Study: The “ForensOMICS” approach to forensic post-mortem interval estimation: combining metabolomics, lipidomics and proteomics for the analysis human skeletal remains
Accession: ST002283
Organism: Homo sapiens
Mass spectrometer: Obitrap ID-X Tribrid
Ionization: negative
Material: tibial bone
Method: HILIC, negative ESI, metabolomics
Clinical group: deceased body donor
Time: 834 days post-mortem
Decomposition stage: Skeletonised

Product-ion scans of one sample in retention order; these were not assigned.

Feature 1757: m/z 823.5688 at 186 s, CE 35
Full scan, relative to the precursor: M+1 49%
823.568 | 538; 787.591 | 1000; 404.039 | 173; 315.224 | 187; 262.117 | 163; 229.967 | 179;
216.850 | 146; 206.766 | 151; 144.173 | 140; 112.985 | 125; 106.046 | 111; 95.005 | 92;
89.985 | 79

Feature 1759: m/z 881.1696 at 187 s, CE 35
567.031 | 887; 523.269 | 876; 492.577 | 901; 299.025 | 960; 223.027 | 1000; 183.944 | 737;
161.947 | 693; 132.085 | 610; 123.993 | 658; 92.947 | 392

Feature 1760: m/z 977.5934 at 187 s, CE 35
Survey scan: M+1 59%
655.420 | 1000; 501.232 | 201; 347.219 | 183; 277.180 | 212; 252.794 | 142; 228.207 | 144;
221.903 | 156; 180.111 | 130; 103.030 | 98

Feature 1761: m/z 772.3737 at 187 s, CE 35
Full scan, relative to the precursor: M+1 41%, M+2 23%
726.480 | 432; 707.752 | 277; 594.380 | 769; 508.280 | 1000; 462.284 | 387; 446.988 | 261;
390.754 | 242; 384.224 | 244; 272.027 | 255; 243.204 | 237; 212.836 | 242; 158.974 | 910;
153.196 | 198; 117.014 | 181; 115.920 | 384; 109.908 | 151; 104.050 | 156; 100.933 | 652

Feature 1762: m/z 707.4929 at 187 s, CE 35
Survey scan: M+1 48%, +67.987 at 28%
661.493 | 1000; 423.964 | 285; 418.345 | 317; 411.260 | 285; 365.378 | 317; 338.319 | 313;
248.800 | 280; 134.876 | 321; 81.998 | 272

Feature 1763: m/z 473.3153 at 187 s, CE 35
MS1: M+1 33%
473.315 | 1000; 354.278 | 77; 276.841 | 60; 264.894 | 69; 249.244 | 59; 222.758 | 57;
185.227 | 65

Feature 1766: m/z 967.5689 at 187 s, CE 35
931.452 | 293; 702.358 | 303; 655.419 | 1000; 228.282 | 243; 149.873 | 183; 112.938 | 222;
106.019 | 148

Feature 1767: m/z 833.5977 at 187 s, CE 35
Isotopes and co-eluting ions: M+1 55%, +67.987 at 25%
798.307 | 78; 787.592 | 1000; 602.507 | 77; 578.451 | 198; 548.441 | 331; 530.429 | 129;
400.144 | 75; 312.738 | 80; 299.191 | 77; 190.063 | 69; 151.087 | 93; 143.074 | 64;
130.086 | 68

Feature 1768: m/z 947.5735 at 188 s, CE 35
698.143 | 1000; 601.706 | 958; 374.963 | 974; 370.678 | 987; 187.102 | 869; 173.821 | 758;
158.961 | 884; 142.930 | 730; 135.069 | 700; 127.941 | 589; 125.109 | 930; 115.920 | 668;
110.848 | 643; 109.890 | 629; 100.933 | 715

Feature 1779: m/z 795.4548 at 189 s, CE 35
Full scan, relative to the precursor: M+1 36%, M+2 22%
598.642 | 162; 252.881 | 184; 196.788 | 143; 158.975 | 1000; 126.018 | 106; 115.920 | 519;
107.905 | 129; 100.933 | 641; 91.926 | 89

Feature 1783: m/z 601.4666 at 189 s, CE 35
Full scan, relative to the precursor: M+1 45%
601.468 | 1000; 472.196 | 81; 205.122 | 90; 112.985 | 96; 76.969 | 98

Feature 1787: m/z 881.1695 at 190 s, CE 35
642.028 | 883; 567.949 | 1000; 543.017 | 930; 532.135 | 854; 440.481 | 933; 239.056 | 945;
223.028 | 915; 150.831 | 668; 147.831 | 695; 129.970 | 656; 105.022 | 561
